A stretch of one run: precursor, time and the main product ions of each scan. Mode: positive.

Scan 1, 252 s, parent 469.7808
133.0837	100

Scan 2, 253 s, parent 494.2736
494.2693	100
491.7641	6
491.2654	6
177.1122	5
133.0847	5
144.0788	4
166.0905	3

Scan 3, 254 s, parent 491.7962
144.0777	100
177.1129	86
221.1417	53
133.0847	48
218.1010	44

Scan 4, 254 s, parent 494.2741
494.2702	100
491.7651	6
133.0863	5

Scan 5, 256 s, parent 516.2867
516.2842	100
514.2753	4
144.0778	4
513.7814	4
513.2688	3
133.0850	2

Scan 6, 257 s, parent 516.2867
516.2825	100
513.7783	12
144.0774	5
133.0846	5

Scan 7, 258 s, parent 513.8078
133.0875	100
144.0737	45

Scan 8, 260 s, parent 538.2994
538.2963	100
177.1095	7
386.9035	5
536.2900	5
166.0941	4

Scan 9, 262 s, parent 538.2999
538.2962	100
535.2905	8
535.7957	6
536.2718	5
536.3040	5

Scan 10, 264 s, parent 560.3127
560.3093	100
177.1074	4

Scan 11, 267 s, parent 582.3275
582.3206	100
579.7994	5
177.1127	5

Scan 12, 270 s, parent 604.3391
604.3340	100
177.1095	8
144.0781	7
601.8218	6

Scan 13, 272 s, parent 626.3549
626.3486	100
626.8486	67
625.3786	8
625.8338	5

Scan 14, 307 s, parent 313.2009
212.2007	100
313.1982	50
213.2031	12
155.1425	9
271.1500	8

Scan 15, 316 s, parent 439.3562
439.3543	100
256.2284	47
200.1271	28
257.2305	8
338.2709	8
240.1603	7
241.1625	7
182.1158	6
366.2694	6
238.2231	5

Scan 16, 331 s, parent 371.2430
371.2406	100
329.1944	13
330.1971	6

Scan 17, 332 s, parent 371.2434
371.2400	100
329.1925	15
330.1983	3

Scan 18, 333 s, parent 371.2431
371.2394	100
329.1949	16
312.0948	6
357.1001	5
343.0757	5
331.1884	4
330.1890	3

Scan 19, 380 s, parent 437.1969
437.1939	100
180.9875	31
121.0386	18
182.9815	11
435.2828	9
417.2752	8
181.9895	7
418.2709	5
139.0473	4
303.1170	4
107.0867	3
122.0442	3

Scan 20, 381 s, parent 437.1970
437.1938	100
180.9880	26
121.0379	15
417.2748	6
139.0496	6
93.0461	4
435.2826	4
373.1341	4

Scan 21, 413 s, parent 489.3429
489.3410	100
446.1527	6
487.3153	5
232.0728	5

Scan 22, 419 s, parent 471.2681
471.2626	100
443.2298	41
405.1606	29
387.1503	23
351.1299	18
369.1423	17
423.1677	11
352.3618	11
444.2366	10
406.1610	5
469.2896	5

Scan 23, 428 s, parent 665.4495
665.4470	100
399.1818	6
393.1658	5

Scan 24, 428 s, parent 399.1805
296.2958	100
297.2981	27
399.1779	26
282.2805	8
142.9378	5
298.2980	5

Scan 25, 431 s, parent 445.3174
445.3128	100
443.2039	32
142.9379	10
401.1642	8
383.1557	7
419.1810	5
437.1828	5
401.6523	5
410.1730	3
363.2318	3

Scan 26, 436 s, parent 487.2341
419.1752	100
487.2324	49
383.1530	35
401.1646	34
437.1853	31
365.1429	23
420.1784	19
402.1698	11
352.3201	11
142.9365	8
421.1823	5
424.1770	5

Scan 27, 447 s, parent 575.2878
575.2834	100
573.4011	7
349.1872	6
455.3281	6
133.0850	4

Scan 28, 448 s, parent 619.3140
619.3083	100
499.3600	5
539.3535	3
617.4316	2
500.3649	2
617.3882	2

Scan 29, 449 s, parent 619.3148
619.3102	100
499.3593	7
500.3716	3
539.3604	3
283.1075	1

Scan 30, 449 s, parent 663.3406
663.3351	100
543.3917	3
544.3878	2
661.3958	2

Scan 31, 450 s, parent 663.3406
663.3360	100
661.3958	8
543.3832	5
544.3963	4

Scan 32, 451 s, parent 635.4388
635.4308	100
633.3383	40
171.0669	6

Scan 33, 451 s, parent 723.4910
723.4841	100
721.3875	36

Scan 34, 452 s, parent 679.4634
679.4592	100
677.3656	11

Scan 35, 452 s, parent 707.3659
707.3616	100
587.4058	4

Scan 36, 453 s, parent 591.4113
591.4079	100
589.3150	15
171.0713	2

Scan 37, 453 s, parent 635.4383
635.4336	100
633.3387	15

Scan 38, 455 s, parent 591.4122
591.4080	100
589.3136	27

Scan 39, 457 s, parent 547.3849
547.3809	100
545.2875	23
171.0661	5

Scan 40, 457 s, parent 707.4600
707.4577	100
707.3636	14

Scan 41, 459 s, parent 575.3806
575.3773	100
375.2046	1
573.3847	1
573.8477	1

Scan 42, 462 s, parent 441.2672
433.1945	100
441.2702	100
227.2020	90
228.2043	88

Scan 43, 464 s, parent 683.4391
683.4335	100

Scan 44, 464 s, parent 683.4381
683.4344	100

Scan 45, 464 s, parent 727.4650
727.4599	100

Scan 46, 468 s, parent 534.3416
534.3370	100
531.3350	7
532.3922	6
532.3374	3
144.0765	3
531.8289	3
377.2183	3
177.1082	3

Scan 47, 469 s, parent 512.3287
512.3223	100
509.3354	7
510.3467	5
510.3065	4
177.1103	4
133.0862	4
509.8137	3
289.1644	3

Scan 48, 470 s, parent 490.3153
490.3110	100
487.3595	7
487.8007	6
487.3002	5
133.0860	5
488.3585	4
221.1315	3
333.1815	3
166.0876	3
289.1661	3

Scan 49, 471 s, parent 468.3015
468.2968	100
465.3017	10
133.0855	7
144.0739	5
166.0891	5
466.3008	4
333.1850	3

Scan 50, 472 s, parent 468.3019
468.2966	100
465.3076	13
144.0755	7
466.3067	7
133.0845	6
333.1844	6
221.1362	5
465.7885	5

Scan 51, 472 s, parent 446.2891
446.2833	100
443.3341	7
144.0766	6
443.2762	5
443.7802	4

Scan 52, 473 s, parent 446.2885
446.2856	100
443.3336	18
444.2792	7
177.1114	7
133.0858	6

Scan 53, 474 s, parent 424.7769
309.2786	100
424.7710	64
385.1755	62
339.2131	28
383.1740	18

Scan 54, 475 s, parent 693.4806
693.4752	100
691.4217	2

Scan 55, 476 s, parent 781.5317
781.5289	100

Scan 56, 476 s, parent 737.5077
737.5028	100

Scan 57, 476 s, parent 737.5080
737.5023	100

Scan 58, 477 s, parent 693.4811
693.4747	100
177.1097	1

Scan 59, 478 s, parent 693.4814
693.4761	100

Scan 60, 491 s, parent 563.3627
563.3577	100
561.3972	29
133.0852	6
289.1649	4
166.0879	4
560.3548	3
427.2010	3
560.8519	3
144.0761	2
177.1144	2

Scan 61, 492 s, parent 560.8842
144.0760	100
427.2191	75
133.0866	74
166.0884	59
377.2147	54
428.2154	52
399.2738	50

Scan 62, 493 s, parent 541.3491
541.3456	100
340.3192	14
283.2596	6
341.3201	5
166.0880	4
538.8461	4
377.2141	3
133.0852	3
333.1919	3
289.1594	2

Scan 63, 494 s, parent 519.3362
519.3319	100
517.3738	13
133.0845	4
333.1919	4
516.3245	3
162.9890	3
516.8265	2
177.1114	2
144.0767	2
166.0869	2
359.2045	2
221.1375	2
378.2177	2
377.2128	2

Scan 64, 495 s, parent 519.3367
519.3314	100
517.3690	18
516.3146	3
359.2096	3
177.1122	2
166.0922	2
516.8257	2

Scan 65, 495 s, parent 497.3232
497.3190	100
377.2116	3
177.1093	3
133.0858	3
494.3112	3
333.1880	2
481.2566	2
494.8135	2
289.1562	2
495.3195	2
166.0886	2
144.0763	1
375.2147	1
427.1971	1

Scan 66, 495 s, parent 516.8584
133.0837	100
144.0745	74
377.2132	56
177.1106	53
166.0893	52
333.1884	52
514.3627	46

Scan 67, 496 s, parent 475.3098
475.3054	100
473.3437	21
472.2914	6
333.1846	5
377.2216	3
144.0751	3
472.7999	3
133.0843	3
177.1116	2
421.2407	2
166.0876	2
289.1606	2
221.1337	2
134.0892	2

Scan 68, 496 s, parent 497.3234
497.3169	100
177.1105	6
289.1634	6
494.8127	5
494.3054	5
133.0861	4
333.1837	4
277.1039	4
265.1654	4
144.0808	4
188.1010	4
495.3202	3
437.2332	3
255.2318	3

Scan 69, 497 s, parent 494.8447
166.0884	100
377.2139	57
177.1169	52
144.0765	50
133.0876	48
221.1386	46
333.1844	45

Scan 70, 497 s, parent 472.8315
471.2354	100
133.0854	59
377.2151	52
333.1898	48
177.1142	41
144.0759	39
289.1611	25
385.2598	24
450.2910	23
391.1883	21
142.9399	18

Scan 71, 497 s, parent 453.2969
453.2921	100
450.7874	9
133.0845	6
333.1841	5
450.2795	4
177.1116	4
144.0748	4
289.1631	4
451.2834	4
377.2098	3
189.0441	3
277.0960	3

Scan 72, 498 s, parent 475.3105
475.3035	100
473.3440	36
472.2984	6
333.1845	5
473.2346	4
177.1128	4
233.0712	4
282.2768	4
133.0851	4
472.2375	3
144.0750	3

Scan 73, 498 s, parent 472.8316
471.2339	100
142.9370	20
333.1919	11
177.1112	9
166.0877	7
144.0756	7

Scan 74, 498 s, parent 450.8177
369.2960	100
370.2980	30
133.0845	7
233.0683	6
333.1883	6
144.0768	5
177.1118	5
277.0961	5

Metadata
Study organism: Homo sapiens
Mass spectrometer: maXis
Sample: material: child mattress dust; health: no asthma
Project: Mattress Dust
Accession: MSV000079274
